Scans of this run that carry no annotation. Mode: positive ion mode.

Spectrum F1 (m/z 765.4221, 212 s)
peak 133.0867 I=5 / peak 175.0970 I=2 / peak 177.1126 I=3 / peak 217.1071 I=1 / peak 261.1341 I=1 / peak 287.1501 I=1 / peak 305.1593 I=1 / peak 349.1876 I=2 / peak 393.2081 I=2 / peak 437.2361 I=2 / peak 481.2639 I=3 / peak 525.2877 I=3 / peak 569.3167 I=1 / peak 762.4136 I=8 / peak 762.9105 I=8 / peak 763.4109 I=5 / peak 763.9186 I=2 / peak 765.4192 I=100

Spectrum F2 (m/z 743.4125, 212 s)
peak 111.0444 I=3 / peak 131.0701 I=2 / peak 133.0868 I=14 / peak 136.0751 I=3 / peak 155.0723 I=4 / peak 177.1117 I=8 / peak 243.1224 I=3 / peak 349.1855 I=3 / peak 393.2122 I=3 / peak 437.2325 I=3 / peak 481.2636 I=3 / peak 525.2903 I=3 / peak 569.3122 I=3 / peak 740.3951 I=15 / peak 740.9008 I=10 / peak 741.3982 I=6 / peak 741.8963 I=3 / peak 743.4049 I=100

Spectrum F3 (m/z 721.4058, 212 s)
peak 107.0533 I=14 / peak 120.0827 I=17 / peak 131.0682 I=16 / peak 133.0865 I=81 / peak 136.0750 I=15 / peak 173.0769 I=14 / peak 177.1142 I=32 / peak 180.1034 I=30 / peak 213.0897 I=15 / peak 229.1572 I=17 / peak 262.1384 I=14 / peak 305.1640 I=14 / peak 437.2371 I=19 / peak 481.2620 I=15 / peak 525.2937 I=14 / peak 718.3827 I=100 / peak 718.8842 I=74 / peak 719.3904 I=24

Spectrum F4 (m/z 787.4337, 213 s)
peak 133.0857 I=8 / peak 177.1126 I=7 / peak 201.1254 I=2 / peak 261.1326 I=2 / peak 287.1509 I=2 / peak 305.1567 I=2 / peak 349.1833 I=2 / peak 393.2136 I=2 / peak 437.2374 I=2 / peak 481.2645 I=4 / peak 525.2881 I=3 / peak 569.3166 I=2 / peak 613.3373 I=3 / peak 784.4224 I=7 / peak 784.9232 I=10 / peak 785.4257 I=4 / peak 785.9238 I=4 / peak 787.4319 I=100

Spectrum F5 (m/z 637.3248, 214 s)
peak 120.0798 I=4 / peak 200.1411 I=4 / peak 215.1391 I=5 / peak 229.1558 I=4 / peak 255.2110 I=5 / peak 271.1475 I=3 / peak 343.1664 I=35 / peak 344.1733 I=100 / peak 345.1778 I=19 / peak 346.1777 I=4 / peak 469.2581 I=19 / peak 470.2619 I=8 / peak 512.2416 I=13 / peak 513.2432 I=3 / peak 576.3880 I=9 / peak 577.3903 I=4 / peak 637.3242 I=36

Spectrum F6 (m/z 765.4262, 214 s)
peak 120.0827 I=3 / peak 133.0861 I=14 / peak 155.0716 I=3 / peak 173.1290 I=4 / peak 177.1122 I=5 / peak 199.0989 I=3 / peak 221.1362 I=5 / peak 229.1584 I=6 / peak 244.1315 I=4 / peak 273.2210 I=3 / peak 305.1536 I=4 / peak 481.2616 I=3 / peak 569.3130 I=4 / peak 762.4084 I=13 / peak 762.9105 I=10 / peak 763.4116 I=4 / peak 763.9130 I=4 / peak 765.4171 I=100

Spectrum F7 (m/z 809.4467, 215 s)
peak 120.0789 I=2 / peak 133.0860 I=12 / peak 177.1133 I=8 / peak 199.0933 I=3 / peak 219.1232 I=2 / peak 287.1505 I=3 / peak 393.2052 I=2 / peak 437.2375 I=3 / peak 481.2634 I=3 / peak 507.2708 I=2 / peak 525.2902 I=4 / peak 569.3130 I=3 / peak 657.3650 I=3 / peak 806.4362 I=12 / peak 806.9362 I=12 / peak 807.4384 I=6 / peak 807.9377 I=3 / peak 809.4434 I=100

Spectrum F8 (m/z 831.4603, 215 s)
peak 133.0858 I=7 / peak 137.0610 I=2 / peak 144.0797 I=2 / peak 177.1127 I=4 / peak 261.1297 I=3 / peak 263.1378 I=2 / peak 419.2310 I=2 / peak 481.2620 I=5 / peak 482.2672 I=2 / peak 525.2946 I=3 / peak 569.3121 I=2 / peak 613.3438 I=2 / peak 614.3409 I=2 / peak 657.3654 I=3 / peak 828.4478 I=5 / peak 828.9488 I=9 / peak 829.4526 I=5 / peak 831.4567 I=100

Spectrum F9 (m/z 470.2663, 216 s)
peak 110.0720 I=5 / peak 120.0803 I=4 / peak 126.0902 I=4 / peak 152.0710 I=4 / peak 156.0757 I=5 / peak 166.0865 I=18 / peak 180.1031 I=8 / peak 194.0814 I=4 / peak 272.1524 I=3 / peak 285.1597 I=13 / peak 303.1711 I=3 / peak 344.1723 I=9 / peak 345.1818 I=100 / peak 346.1862 I=18 / peak 347.1866 I=6 / peak 468.3049 I=4 / peak 470.2661 I=64

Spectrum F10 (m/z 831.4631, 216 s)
peak 133.0859 I=13 / peak 159.0893 I=5 / peak 166.0896 I=4 / peak 171.1123 I=4 / peak 175.1004 I=4 / peak 177.1127 I=10 / peak 213.1617 I=4 / peak 229.1534 I=4 / peak 243.1212 I=4 / peak 393.2015 I=4 / peak 419.2323 I=4 / peak 437.2393 I=5 / peak 525.2887 I=4 / peak 613.3538 I=5 / peak 828.4529 I=11 / peak 828.9480 I=13 / peak 829.4540 I=6 / peak 831.4560 I=100

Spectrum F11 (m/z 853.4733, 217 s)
peak 133.0862 I=7 / peak 137.0631 I=4 / peak 177.1101 I=4 / peak 217.1055 I=3 / peak 349.1871 I=4 / peak 375.2067 I=3 / peak 437.2354 I=3 / peak 481.2628 I=5 / peak 482.2646 I=3 / peak 507.2858 I=3 / peak 525.2956 I=4 / peak 569.3139 I=7 / peak 613.3389 I=5 / peak 850.4639 I=5 / peak 850.9622 I=10 / peak 851.4594 I=5 / peak 851.9630 I=4 / peak 853.4729 I=100

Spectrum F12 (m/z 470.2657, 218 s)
peak 126.0912 I=12 / peak 129.1046 I=6 / peak 149.1007 I=5 / peak 156.0773 I=7 / peak 166.0855 I=10 / peak 178.0856 I=5 / peak 180.1026 I=15 / peak 197.1074 I=5 / peak 206.1208 I=4 / peak 229.1534 I=5 / peak 285.1606 I=10 / peak 344.1735 I=14 / peak 345.1819 I=100 / peak 346.1827 I=23 / peak 347.1802 I=5 / peak 452.2541 I=6 / peak 468.3054 I=16 / peak 470.2660 I=50

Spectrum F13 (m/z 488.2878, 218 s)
peak 110.0713 I=7 / peak 120.0793 I=4 / peak 168.1015 I=4 / peak 178.0984 I=32 / peak 180.1018 I=4 / peak 184.1083 I=8 / peak 196.1086 I=100 / peak 197.1118 I=15 / peak 345.1444 I=9 / peak 361.1894 I=10 / peak 365.1845 I=4 / peak 474.3588 I=12 / peak 488.2882 I=20

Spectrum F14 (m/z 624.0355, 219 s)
peak 477.9905 I=4 / peak 540.0073 I=10 / peak 558.0183 I=4 / peak 622.0327 I=100

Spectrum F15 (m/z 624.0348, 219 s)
peak 477.9905 I=5 / peak 540.0070 I=11 / peak 558.0168 I=4 / peak 622.0313 I=100

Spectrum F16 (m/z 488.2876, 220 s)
peak 110.0702 I=6 / peak 120.0802 I=22 / peak 159.0897 I=6 / peak 166.0907 I=6 / peak 178.0968 I=25 / peak 180.1038 I=9 / peak 184.1092 I=12 / peak 185.1656 I=5 / peak 196.1083 I=100 / peak 197.1116 I=11 / peak 217.1350 I=6 / peak 229.1566 I=6 / peak 233.1650 I=9 / peak 261.1600 I=5 / peak 345.1451 I=13 / peak 361.1864 I=17 / peak 474.3550 I=14 / peak 488.2843 I=25

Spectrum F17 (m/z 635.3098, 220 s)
peak 127.0386 I=5 / peak 133.0853 I=7 / peak 136.0753 I=4 / peak 144.0741 I=5 / peak 159.0909 I=5 / peak 343.1297 I=27 / peak 344.1323 I=5 / peak 344.1702 I=8 / peak 462.7471 I=5 / peak 479.1879 I=4 / peak 510.2220 I=100 / peak 511.2288 I=27 / peak 512.2365 I=7 / peak 525.2847 I=11 / peak 569.3229 I=10 / peak 633.3383 I=19 / peak 633.6728 I=11 / peak 635.3154 I=30

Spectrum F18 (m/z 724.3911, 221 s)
peak 120.0830 I=8 / peak 133.0859 I=10 / peak 136.0753 I=13 / peak 179.0894 I=8 / peak 183.1549 I=11 / peak 229.1157 I=9 / peak 303.1631 I=8 / peak 326.1695 I=9 / peak 400.7058 I=10 / peak 425.2353 I=9 / peak 474.2250 I=45 / peak 475.2283 I=9 / peak 595.3427 I=9 / peak 599.3081 I=100 / peak 600.3076 I=30 / peak 601.3076 I=13 / peak 721.3896 I=9 / peak 724.3913 I=91

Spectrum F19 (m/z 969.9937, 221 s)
peak 120.0834 I=22 / peak 127.0410 I=16 / peak 216.0984 I=20 / peak 217.1600 I=23 / peak 239.1136 I=17 / peak 325.1899 I=20 / peak 482.1995 I=48 / peak 688.8586 I=15 / peak 692.3380 I=39 / peak 763.4026 I=20 / peak 791.4043 I=100 / peak 792.4171 I=47 / peak 793.4071 I=20 / peak 821.3925 I=18 / peak 824.3975 I=15 / peak 903.4489 I=15 / peak 912.4518 I=16 / peak 968.4215 I=20

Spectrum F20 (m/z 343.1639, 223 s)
peak 91.0558 I=12 / peak 105.0717 I=25 / peak 139.0345 I=12 / peak 146.1012 I=16 / peak 148.0757 I=14 / peak 151.0950 I=11 / peak 165.0581 I=11 / peak 180.0958 I=15 / peak 187.0906 I=11 / peak 213.1398 I=11 / peak 234.0542 I=14 / peak 240.1452 I=11 / peak 241.0921 I=15 / peak 242.0836 I=12 / peak 263.1877 I=12 / peak 297.1571 I=14 / peak 322.1610 I=11 / peak 343.1674 I=100

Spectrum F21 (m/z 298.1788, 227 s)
peak 124.0749 I=20 / peak 126.0917 I=31 / peak 152.0708 I=42 / peak 160.0752 I=14 / peak 166.0866 I=76 / peak 178.0862 I=41 / peak 180.1011 I=25 / peak 198.1148 I=16 / peak 211.1224 I=28 / peak 212.1304 I=43 / peak 213.1375 I=33 / peak 225.1396 I=31 / peak 226.1446 I=16 / peak 269.1281 I=14 / peak 270.1360 I=14 / peak 271.1436 I=24 / peak 272.1507 I=29 / peak 285.1599 I=100

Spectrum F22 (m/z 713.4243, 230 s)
peak 129.1015 I=36 / peak 143.1164 I=35 / peak 171.1125 I=50 / peak 199.1790 I=35 / peak 226.1565 I=45 / peak 227.1737 I=23 / peak 229.1521 I=25 / peak 256.2025 I=29 / peak 284.1962 I=100 / peak 285.1999 I=27 / peak 302.1521 I=23 / peak 339.2358 I=22 / peak 371.1715 I=22 / peak 397.2773 I=23 / peak 456.3192 I=23 / peak 515.2866 I=33 / peak 571.8270 I=21 / peak 574.2595 I=34

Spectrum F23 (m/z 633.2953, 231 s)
peak 120.0784 I=43 / peak 130.0641 I=20 / peak 136.0749 I=26 / peak 177.1055 I=19 / peak 180.1018 I=27 / peak 345.1864 I=25 / peak 383.1281 I=46 / peak 401.1361 I=30 / peak 402.1348 I=22 / peak 430.3307 I=30 / peak 437.2300 I=23 / peak 464.2253 I=23 / peak 508.2079 I=100 / peak 546.1030 I=19 / peak 606.2655 I=22 / peak 622.0339 I=29 / peak 630.3082 I=20 / peak 633.2949 I=43

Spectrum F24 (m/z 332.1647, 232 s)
peak 136.0757 I=14 / peak 157.0993 I=9 / peak 177.0503 I=13 / peak 210.1127 I=23 / peak 215.1535 I=11 / peak 221.1174 I=10 / peak 225.1022 I=10 / peak 226.1292 I=10 / peak 228.1215 I=12 / peak 232.1122 I=100 / peak 233.1145 I=20 / peak 243.1494 I=20 / peak 245.1249 I=14 / peak 257.1647 I=22 / peak 271.1110 I=11 / peak 284.1097 I=12 / peak 287.1321 I=10 / peak 332.1625 I=73

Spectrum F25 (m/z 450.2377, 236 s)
peak 120.0777 I=6 / peak 126.0968 I=5 / peak 128.0711 I=12 / peak 129.1023 I=4 / peak 156.0817 I=6 / peak 161.1337 I=5 / peak 163.1191 I=4 / peak 251.1142 I=6 / peak 255.2119 I=6 / peak 273.2210 I=5 / peak 310.1309 I=5 / peak 325.1539 I=68 / peak 326.1565 I=11 / peak 412.3186 I=4 / peak 429.3187 I=9 / peak 430.3300 I=100 / peak 431.3352 I=44 / peak 432.3396 I=7

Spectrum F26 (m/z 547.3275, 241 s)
peak 120.0811 I=5 / peak 126.0893 I=5 / peak 180.1035 I=5 / peak 225.1384 I=7 / peak 271.1446 I=10 / peak 272.1510 I=38 / peak 273.1563 I=10 / peak 297.1598 I=62 / peak 298.1675 I=100 / peak 299.1701 I=26 / peak 391.1923 I=5 / peak 420.2284 I=5 / peak 421.2249 I=6 / peak 422.2439 I=68 / peak 423.2471 I=47 / peak 424.2532 I=7 / peak 545.3147 I=6 / peak 547.3284 I=68

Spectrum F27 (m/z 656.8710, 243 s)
peak 129.0714 I=60 / peak 159.0935 I=95 / peak 169.1406 I=80 / peak 174.0848 I=85 / peak 180.1031 I=100 / peak 198.0919 I=54 / peak 202.0835 I=97 / peak 216.0982 I=82 / peak 257.1303 I=55 / peak 285.1181 I=52 / peak 301.1530 I=57 / peak 316.1202 I=57 / peak 333.1874 I=61 / peak 389.1771 I=52 / peak 399.1620 I=55 / peak 516.2710 I=53 / peak 587.3638 I=70 / peak 588.3673 I=55

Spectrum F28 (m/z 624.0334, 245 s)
peak 477.9892 I=5 / peak 540.0068 I=11 / peak 558.0175 I=3 / peak 622.0310 I=100

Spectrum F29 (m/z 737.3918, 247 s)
peak 120.0804 I=27 / peak 150.0570 I=19 / peak 159.1084 I=19 / peak 169.1336 I=52 / peak 180.1043 I=42 / peak 183.1506 I=26 / peak 197.1285 I=100 / peak 200.1353 I=19 / peak 201.1240 I=19 / peak 227.0978 I=19 / peak 245.1849 I=23 / peak 296.1937 I=77 / peak 297.1967 I=24 / peak 329.1842 I=54 / peak 342.2513 I=24 / peak 367.2678 I=30 / peak 434.2318 I=27 / peak 512.2736 I=19

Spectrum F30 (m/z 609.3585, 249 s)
peak 120.0806 I=15 / peak 164.0732 I=7 / peak 166.0870 I=9 / peak 180.1015 I=100 / peak 181.1054 I=12 / peak 194.0789 I=8 / peak 287.1389 I=8 / peak 301.1541 I=7 / peak 303.1689 I=37 / peak 304.1754 I=8 / peak 317.1488 I=10 / peak 319.1637 I=15 / peak 359.1933 I=44 / peak 361.1771 I=12 / peak 484.2797 I=38 / peak 485.2816 I=16 / peak 486.2617 I=7 / peak 609.3571 I=35

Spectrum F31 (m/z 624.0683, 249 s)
peak 393.9926 I=3 / peak 478.0164 I=5 / peak 540.0369 I=13 / peak 558.0482 I=4 / peak 622.0659 I=100

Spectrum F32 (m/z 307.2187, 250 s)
peak 84.0229 I=8 / peak 105.0746 I=9 / peak 121.0807 I=8 / peak 122.1031 I=46 / peak 123.0618 I=9 / peak 126.1002 I=7 / peak 134.1020 I=12 / peak 136.0820 I=11 / peak 138.1027 I=9 / peak 162.1031 I=8 / peak 164.0817 I=13 / peak 164.1150 I=16 / peak 179.1059 I=18 / peak 180.1128 I=41 / peak 182.0894 I=8 / peak 182.1267 I=100 / peak 247.1981 I=12 / peak 249.1270 I=8

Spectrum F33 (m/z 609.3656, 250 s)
peak 120.0867 I=8 / peak 138.0979 I=5 / peak 180.1121 I=100 / peak 181.1164 I=6 / peak 182.0896 I=8 / peak 259.1698 I=5 / peak 287.1544 I=7 / peak 303.1877 I=47 / peak 304.1877 I=6 / peak 317.1672 I=15 / peak 359.2188 I=11 / peak 361.1941 I=8 / peak 484.3049 I=14 / peak 485.3082 I=6 / peak 486.2878 I=9 / peak 487.3078 I=11 / peak 591.3452 I=6 / peak 591.3835 I=5

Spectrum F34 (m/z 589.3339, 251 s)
peak 180.1114 I=3 / peak 297.1403 I=42 / peak 298.1426 I=7 / peak 299.1551 I=10 / peak 404.2191 I=3 / peak 450.2267 I=4 / peak 464.2435 I=100 / peak 465.2476 I=37 / peak 466.2562 I=29 / peak 467.2626 I=7 / peak 589.3336 I=21

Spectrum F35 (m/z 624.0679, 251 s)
peak 478.0158 I=5 / peak 540.0359 I=10 / peak 558.0468 I=4 / peak 622.0643 I=100

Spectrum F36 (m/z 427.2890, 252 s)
peak 133.0716 I=11 / peak 144.0880 I=9 / peak 148.0802 I=10 / peak 152.0640 I=11 / peak 161.1444 I=9 / peak 163.1293 I=8 / peak 183.0743 I=9 / peak 202.0955 I=16 / peak 210.0649 I=10 / peak 213.0889 I=9 / peak 285.1704 I=9 / peak 299.1148 I=10 / peak 301.2040 I=18 / peak 304.1333 I=13 / peak 357.2084 I=8 / peak 388.1382 I=8 / peak 412.3506 I=12 / peak 427.2897 I=100

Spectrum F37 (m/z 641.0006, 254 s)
peak 129.1030 I=20 / peak 136.0751 I=23 / peak 180.1001 I=38 / peak 210.1109 I=35 / peak 303.1696 I=100 / peak 304.1725 I=26 / peak 305.1859 I=36 / peak 331.1090 I=20 / peak 333.1312 I=22 / peak 333.1801 I=20 / peak 340.2318 I=19 / peak 348.1310 I=20 / peak 459.1143 I=20 / peak 477.2732 I=19 / peak 542.2924 I=19 / peak 582.0270 I=21 / peak 602.0198 I=76 / peak 603.0197 I=26

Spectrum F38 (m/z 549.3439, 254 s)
peak 299.1762 I=45 / peak 300.1837 I=100 / peak 301.1879 I=19 / peak 424.2597 I=14 / peak 425.2664 I=20 / peak 426.2717 I=8 / peak 549.3434 I=32

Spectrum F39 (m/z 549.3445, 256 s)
peak 299.1764 I=41 / peak 300.1841 I=100 / peak 301.1868 I=17 / peak 424.2596 I=9 / peak 425.2665 I=15 / peak 426.2705 I=5 / peak 549.3434 I=23

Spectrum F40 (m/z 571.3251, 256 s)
peak 120.0815 I=25 / peak 148.0716 I=35 / peak 170.0606 I=19 / peak 297.1223 I=16 / peak 299.1749 I=24 / peak 300.1827 I=46 / peak 321.1600 I=48 / peak 322.1639 I=60 / peak 323.1691 I=60 / peak 402.2475 I=25 / peak 403.2467 I=15 / peak 404.2618 I=16 / peak 446.2403 I=74 / peak 447.2464 I=53 / peak 448.2575 I=89 / peak 449.2611 I=25 / peak 510.1922 I=18 / peak 571.3235 I=100

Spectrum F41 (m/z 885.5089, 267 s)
peak 129.1048 I=6 / peak 180.1011 I=12 / peak 299.1741 I=6 / peak 343.1647 I=18 / peak 344.1727 I=5 / peak 466.2318 I=7 / peak 468.2457 I=13 / peak 469.2486 I=11 / peak 591.3197 I=17 / peak 592.3227 I=12 / peak 593.3414 I=13 / peak 594.3331 I=6 / peak 690.6394 I=7 / peak 703.1856 I=5 / peak 760.4261 I=15 / peak 761.4324 I=11 / peak 883.4929 I=29 / peak 885.5123 I=100

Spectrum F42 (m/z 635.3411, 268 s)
peak 139.0366 I=5 / peak 148.0727 I=10 / peak 168.0659 I=5 / peak 180.1026 I=15 / peak 187.0886 I=6 / peak 202.0837 I=19 / peak 206.0828 I=10 / peak 299.1486 I=5 / peak 315.1689 I=6 / peak 327.1691 I=21 / peak 329.1402 I=5 / peak 331.1624 I=100 / peak 332.1644 I=22 / peak 347.1621 I=14 / peak 464.2133 I=8 / peak 566.3857 I=5 / peak 622.1639 I=5 / peak 635.3456 I=6

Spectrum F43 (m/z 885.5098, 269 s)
peak 120.0818 I=9 / peak 121.0871 I=6 / peak 129.1005 I=6 / peak 180.0986 I=6 / peak 328.1506 I=6 / peak 343.1688 I=9 / peak 348.1673 I=6 / peak 416.7225 I=5 / peak 467.2665 I=6 / peak 468.2474 I=15 / peak 591.3167 I=18 / peak 592.3270 I=10 / peak 593.3341 I=8 / peak 635.3461 I=6 / peak 760.4307 I=26 / peak 761.4336 I=8 / peak 883.4939 I=26 / peak 885.5125 I=100

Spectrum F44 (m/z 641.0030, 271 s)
peak 120.0812 I=22 / peak 180.1023 I=74 / peak 210.1153 I=24 / peak 287.1406 I=46 / peak 335.1391 I=24 / peak 335.1954 I=51 / peak 336.2008 I=35 / peak 347.1653 I=37 / peak 361.1747 I=35 / peak 377.1722 I=21 / peak 413.2218 I=27 / peak 470.2544 I=22 / peak 486.2583 I=100 / peak 487.2634 I=25 / peak 500.2216 I=24 / peak 602.0269 I=78 / peak 611.3442 I=40 / peak 637.9772 I=21

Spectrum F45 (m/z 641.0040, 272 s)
peak 133.0862 I=20 / peak 143.1186 I=22 / peak 150.0928 I=18 / peak 166.0909 I=19 / peak 168.1027 I=21 / peak 180.1038 I=71 / peak 196.0970 I=21 / peak 210.1151 I=26 / peak 272.1253 I=21 / peak 275.1788 I=29 / peak 287.1360 I=19 / peak 335.1963 I=21 / peak 375.1388 I=40 / peak 455.9926 I=20 / peak 500.2193 I=83 / peak 501.2295 I=35 / peak 602.0231 I=100 / peak 603.0338 I=29

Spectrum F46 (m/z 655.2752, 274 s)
peak 126.0937 I=7 / peak 129.1004 I=9 / peak 222.1190 I=8 / peak 229.1169 I=8 / peak 337.1421 I=12 / peak 355.1572 I=9 / peak 400.1318 I=8 / peak 411.2357 I=10 / peak 416.1675 I=9 / peak 426.0856 I=8 / peak 430.1376 I=9 / peak 468.2414 I=8 / peak 517.3016 I=8 / peak 585.3310 I=9 / peak 596.2554 I=8 / peak 653.2867 I=8 / peak 653.3751 I=8 / peak 655.2745 I=100

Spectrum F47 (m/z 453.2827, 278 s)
peak 121.1001 I=7 / peak 129.0710 I=8 / peak 129.1040 I=6 / peak 145.0351 I=8 / peak 145.1003 I=12 / peak 164.0751 I=6 / peak 166.0722 I=7 / peak 171.1180 I=6 / peak 173.1303 I=7 / peak 177.0877 I=6 / peak 187.1613 I=7 / peak 211.1471 I=7 / peak 236.9767 I=6 / peak 301.1917 I=7 / peak 351.2491 I=9 / peak 393.2598 I=10 / peak 395.2797 I=8 / peak 453.2808 I=100

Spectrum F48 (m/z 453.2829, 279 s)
peak 136.1096 I=5 / peak 145.1014 I=6 / peak 161.0606 I=6 / peak 171.1241 I=5 / peak 176.0880 I=5 / peak 176.1065 I=5 / peak 199.1476 I=7 / peak 269.1880 I=5 / peak 296.1623 I=5 / peak 326.1576 I=5 / peak 337.2911 I=5 / peak 351.2496 I=15 / peak 375.2473 I=8 / peak 376.2553 I=6 / peak 393.2599 I=12 / peak 400.3432 I=5 / peak 451.2701 I=7 / peak 453.2823 I=100

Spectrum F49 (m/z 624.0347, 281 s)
peak 393.9713 I=3 / peak 475.9941 I=3 / peak 477.9903 I=5 / peak 540.0074 I=12 / peak 558.0172 I=4 / peak 622.0315 I=100

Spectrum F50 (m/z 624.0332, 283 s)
peak 477.9890 I=4 / peak 540.0053 I=12 / peak 558.0162 I=4 / peak 622.0302 I=100

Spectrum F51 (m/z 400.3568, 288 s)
peak 115.9609 I=12 / peak 116.9712 I=7 / peak 117.9599 I=18 / peak 131.9765 I=5 / peak 180.0977 I=5 / peak 228.9145 I=4 / peak 247.9312 I=4 / peak 254.9213 I=4 / peak 269.9390 I=4 / peak 289.9410 I=4 / peak 309.9842 I=3 / peak 311.9554 I=5 / peak 331.9525 I=3 / peak 336.9537 I=4 / peak 395.9648 I=3 / peak 397.9579 I=5 / peak 398.3409 I=57 / peak 400.3561 I=100

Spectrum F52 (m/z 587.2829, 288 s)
peak 229.1424 I=7 / peak 250.1765 I=7 / peak 255.1493 I=13 / peak 297.1216 I=9 / peak 299.0548 I=6 / peak 299.1391 I=100 / peak 300.1407 I=19 / peak 301.1512 I=6 / peak 302.1541 I=7 / peak 421.2299 I=7 / peak 464.2169 I=10 / peak 465.1415 I=6 / peak 465.2245 I=6 / peak 524.2694 I=7 / peak 525.2872 I=7 / peak 558.0126 I=18 / peak 585.2689 I=8 / peak 587.2842 I=80

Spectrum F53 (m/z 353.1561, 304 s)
peak 136.0743 I=11 / peak 145.0977 I=13 / peak 188.0903 I=10 / peak 195.1455 I=13 / peak 197.0546 I=11 / peak 197.1328 I=12 / peak 199.0656 I=11 / peak 208.9400 I=10 / peak 213.1699 I=10 / peak 229.9155 I=10 / peak 235.1291 I=10 / peak 239.1193 I=14 / peak 267.1243 I=12 / peak 270.9239 I=9 / peak 299.9521 I=11 / peak 299.9762 I=10 / peak 350.9307 I=9 / peak 353.1569 I=100

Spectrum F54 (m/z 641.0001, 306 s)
peak 120.0799 I=16 / peak 124.0737 I=18 / peak 180.1021 I=24 / peak 183.0826 I=16 / peak 189.1260 I=15 / peak 211.1057 I=19 / peak 273.1524 I=20 / peak 285.7103 I=16 / peak 331.1755 I=17 / peak 358.0534 I=17 / peak 375.2003 I=22 / peak 455.1392 I=16 / peak 495.2560 I=18 / peak 517.9993 I=17 / peak 540.0102 I=16 / peak 597.2241 I=17 / peak 602.0165 I=100 / peak 622.0194 I=25

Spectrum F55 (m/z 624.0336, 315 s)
peak 477.9889 I=4 / peak 540.0058 I=11 / peak 558.0162 I=4 / peak 622.0301 I=100

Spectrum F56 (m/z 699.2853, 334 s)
peak 137.0281 I=6 / peak 165.0883 I=5 / peak 224.0865 I=5 / peak 237.1446 I=5 / peak 263.1235 I=8 / peak 308.1246 I=21 / peak 310.1360 I=6 / peak 378.8488 I=5 / peak 413.2648 I=29 / peak 414.2671 I=5 / peak 487.3386 I=6 / peak 503.2425 I=9 / peak 562.2568 I=20 / peak 563.2605 I=28 / peak 564.1137 I=5 / peak 564.2623 I=9 / peak 574.3509 I=5 / peak 699.2820 I=100

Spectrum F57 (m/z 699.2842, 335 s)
peak 137.0240 I=12 / peak 157.1314 I=11 / peak 201.0521 I=9 / peak 308.1243 I=78 / peak 309.1266 I=15 / peak 413.2638 I=77 / peak 414.2299 I=10 / peak 414.2683 I=15 / peak 415.1136 I=11 / peak 415.1803 I=9 / peak 415.2685 I=10 / peak 548.2401 I=9 / peak 558.4363 I=9 / peak 562.2503 I=35 / peak 563.2644 I=22 / peak 598.0613 I=10 / peak 663.2523 I=9 / peak 699.2812 I=100

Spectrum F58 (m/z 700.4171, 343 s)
peak 183.0907 I=7 / peak 187.0272 I=6 / peak 211.1457 I=6 / peak 213.0503 I=6 / peak 223.1012 I=6 / peak 308.1261 I=100 / peak 309.1313 I=27 / peak 405.0502 I=7 / peak 411.2490 I=7 / peak 412.2466 I=6 / peak 413.2653 I=12 / peak 414.2655 I=17 / peak 415.2800 I=20 / peak 416.2769 I=10 / peak 485.5778 I=6 / peak 572.3011 I=6 / peak 591.0295 I=7 / peak 685.3183 I=6

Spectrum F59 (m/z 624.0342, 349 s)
peak 477.9890 I=4 / peak 540.0061 I=10 / peak 558.0157 I=3 / peak 622.0300 I=100

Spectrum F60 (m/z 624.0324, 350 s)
peak 393.9698 I=4 / peak 475.9927 I=3 / peak 477.9880 I=5 / peak 540.0049 I=13 / peak 558.0159 I=4 / peak 622.0287 I=100

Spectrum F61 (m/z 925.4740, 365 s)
peak 127.0361 I=2 / peak 255.2124 I=2 / peak 423.0750 I=2 / peak 424.0800 I=2 / peak 437.1894 I=5 / peak 438.1951 I=4 / peak 471.2270 I=3 / peak 471.7238 I=3 / peak 472.2270 I=3 / peak 551.7365 I=2 / peak 575.2336 I=2 / peak 633.1687 I=2 / peak 922.0132 I=6 / peak 922.4640 I=3 / peak 922.9766 I=4 / peak 923.4654 I=2 / peak 923.9473 I=2 / peak 925.4752 I=100

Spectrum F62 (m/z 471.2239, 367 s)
peak 117.0495 I=19 / peak 119.0862 I=28 / peak 145.1022 I=24 / peak 155.0113 I=19 / peak 171.1522 I=19 / peak 201.0073 I=42 / peak 232.1873 I=25 / peak 263.0582 I=31 / peak 276.1441 I=22 / peak 285.2422 I=29 / peak 345.0502 I=31 / peak 363.0602 I=52 / peak 364.0707 I=24 / peak 423.0789 I=100 / peak 429.2373 I=33 / peak 441.0915 I=62 / peak 442.0978 I=25 / peak 471.2287 I=46

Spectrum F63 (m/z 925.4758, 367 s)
peak 145.0514 I=5 / peak 240.0907 I=5 / peak 300.1761 I=6 / peak 412.1468 I=5 / peak 425.2306 I=6 / peak 437.1920 I=36 / peak 438.1957 I=19 / peak 471.2206 I=7 / peak 471.7250 I=7 / peak 472.2323 I=5 / peak 509.2028 I=5 / peak 513.3510 I=5 / peak 515.3698 I=10 / peak 711.8660 I=5 / peak 922.0067 I=23 / peak 922.4764 I=8 / peak 923.0262 I=6 / peak 925.4756 I=100

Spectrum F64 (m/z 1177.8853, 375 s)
peak 339.2682 I=6 / peak 357.2792 I=100 / peak 358.2817 I=22 / peak 359.2850 I=3 / peak 375.2897 I=16 / peak 376.2923 I=4 / peak 785.5908 I=11 / peak 786.5938 I=6

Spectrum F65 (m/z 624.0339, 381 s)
peak 477.9896 I=5 / peak 540.0062 I=11 / peak 558.0162 I=4 / peak 622.0303 I=100

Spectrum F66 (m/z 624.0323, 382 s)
peak 477.9882 I=4 / peak 540.0053 I=12 / peak 558.0154 I=4 / peak 622.0294 I=100

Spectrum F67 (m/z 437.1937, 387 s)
peak 123.1147 I=4 / peak 147.0444 I=5 / peak 149.1281 I=3 / peak 154.9429 I=3 / peak 155.0100 I=6 / peak 161.1325 I=3 / peak 268.2639 I=15 / peak 299.2588 I=100 / peak 300.2633 I=4 / peak 333.2397 I=4 / peak 435.2708 I=17 / peak 437.1925 I=9

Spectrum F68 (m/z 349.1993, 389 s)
peak 110.0749 I=11 / peak 151.0765 I=11 / peak 180.0847 I=10 / peak 184.0375 I=11 / peak 199.0265 I=9 / peak 203.1043 I=10 / peak 208.0350 I=10 / peak 212.1659 I=9 / peak 229.9278 I=11 / peak 233.1560 I=11 / peak 243.2053 I=9 / peak 293.1666 I=10 / peak 303.1839 I=12 / peak 308.1351 I=10 / peak 313.0067 I=16 / peak 317.1685 I=10 / peak 336.9470 I=9 / peak 349.1962 I=100

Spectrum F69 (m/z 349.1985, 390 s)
peak 112.0863 I=8 / peak 123.0437 I=9 / peak 124.9896 I=9 / peak 136.9327 I=8 / peak 161.1299 I=9 / peak 163.0800 I=8 / peak 169.1119 I=7 / peak 173.1551 I=10 / peak 187.0960 I=16 / peak 190.1073 I=8 / peak 212.8620 I=7 / peak 219.0858 I=8 / peak 256.9924 I=10 / peak 265.1503 I=9 / peak 269.9388 I=11 / peak 321.7065 I=7 / peak 347.2643 I=8 / peak 349.1976 I=100

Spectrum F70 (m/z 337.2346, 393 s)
peak 130.9303 I=7 / peak 136.9332 I=7 / peak 137.0632 I=12 / peak 141.0618 I=8 / peak 151.0734 I=32 / peak 153.0715 I=7 / peak 159.1174 I=7 / peak 189.0262 I=7 / peak 189.1534 I=6 / peak 209.1153 I=9 / peak 211.0982 I=11 / peak 229.1117 I=13 / peak 247.0623 I=7 / peak 258.1228 I=7 / peak 262.1286 I=7 / peak 265.1336 I=18 / peak 278.1517 I=7 / peak 337.2339 I=100

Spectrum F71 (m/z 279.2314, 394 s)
peak 93.0719 I=7 / peak 117.0731 I=8 / peak 118.9193 I=15 / peak 120.9267 I=7 / peak 121.1040 I=5 / peak 133.0639 I=7 / peak 136.9307 I=100 / peak 138.0599 I=6 / peak 154.9414 I=40 / peak 161.9622 I=7 / peak 162.9436 I=6 / peak 172.9504 I=21 / peak 174.9444 I=5 / peak 190.9652 I=9 / peak 192.9567 I=28 / peak 194.9757 I=6 / peak 210.9697 I=34 / peak 228.9773 I=18

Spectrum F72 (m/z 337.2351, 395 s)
peak 109.0643 I=11 / peak 122.0367 I=10 / peak 123.1208 I=11 / peak 137.0627 I=12 / peak 151.0774 I=50 / peak 162.0947 I=12 / peak 177.0897 I=12 / peak 182.1871 I=13 / peak 223.1288 I=14 / peak 227.1505 I=15 / peak 229.1099 I=27 / peak 242.1632 I=10 / peak 243.1832 I=10 / peak 247.1301 I=25 / peak 252.9057 I=15 / peak 265.1324 I=9 / peak 284.9474 I=11 / peak 337.2368 I=100

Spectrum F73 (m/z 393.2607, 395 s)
peak 121.0667 I=15 / peak 125.9973 I=12 / peak 141.0737 I=14 / peak 149.0227 I=19 / peak 187.1144 I=12 / peak 228.9236 I=13 / peak 247.9317 I=14 / peak 303.1845 I=12 / peak 307.1714 I=22 / peak 308.1681 I=15 / peak 317.9977 I=18 / peak 353.1721 I=100 / peak 353.9595 I=17 / peak 354.1710 I=14 / peak 355.1786 I=13 / peak 371.8120 I=13 / peak 373.9669 I=15 / peak 393.2628 I=44

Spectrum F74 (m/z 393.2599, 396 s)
peak 120.9747 I=18 / peak 133.0611 I=18 / peak 149.0206 I=51 / peak 155.1441 I=18 / peak 159.1149 I=24 / peak 160.1212 I=17 / peak 161.0799 I=18 / peak 203.1007 I=17 / peak 204.9769 I=17 / peak 247.9304 I=17 / peak 257.1098 I=26 / peak 307.1680 I=40 / peak 308.1700 I=23 / peak 313.9465 I=19 / peak 353.1731 I=100 / peak 354.1761 I=19 / peak 355.2178 I=35 / peak 393.2584 I=97

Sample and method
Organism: Homo sapiens
Instrument: maXis
Method: organic extract, maXis
Material: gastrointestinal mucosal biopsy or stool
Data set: Human dataset
